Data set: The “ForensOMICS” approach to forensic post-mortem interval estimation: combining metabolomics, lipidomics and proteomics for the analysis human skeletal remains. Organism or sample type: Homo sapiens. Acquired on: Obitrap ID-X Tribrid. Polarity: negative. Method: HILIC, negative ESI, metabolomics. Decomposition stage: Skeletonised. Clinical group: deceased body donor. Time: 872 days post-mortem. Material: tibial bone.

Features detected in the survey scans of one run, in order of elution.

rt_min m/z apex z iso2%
2.86 584.458 1.0e5 - -
2.86 864.412 1.0e5 - -
2.86 632.486 1.0e5 - -
2.86 359.261 9.6e4 - -
2.86 428.336 8.9e4 - -
2.86 422.334 8.8e4 - -
2.86 383.351 8.2e4 - -
2.86 422.111 8.0e4 - -
2.86 475.325 7.6e4 - -
2.86 645.462 6.6e4 - -
2.86 646.463 6.1e4 - -
2.86 552.460 4.6e4 - -
2.87 414.321 2.5e5 - -
2.87 931.396 1.1e5 - -
2.87 579.545 1.1e5 - -
2.87 689.170 7.9e4 - -
2.87 664.513 6.2e4 - -
2.88 964.688 9.7e4 - -
2.88 374.305 8.2e4 - -
2.89 429.357 2.8e5 - -
2.89 640.464 1.6e5 - -
2.89 437.337 1.1e5 - -
2.89 745.445 1.1e5 - -
2.89 683.153 1.1e5 - -
2.89 522.417 9.0e4 - -
2.89 471.367 8.3e4 - -
2.89 453.320 6.1e4 - -
2.89 674.467 6.1e4 - -
2.89 621.184 5.7e4 - -
2.91 657.433 3.0e5 1 -
2.91 863.409 2.4e5 - -
2.91 692.541 2.1e5 - -
2.91 378.916 2.1e5 - -
2.91 479.192 1.7e5 - -
2.91 763.572 1.6e5 1 -
2.91 721.419 1.6e5 1 -
2.91 547.180 1.3e5 - -
2.91 496.373 1.2e5 - -
2.91 446.904 1.0e5 - -
2.91 759.503 9.8e4 - -
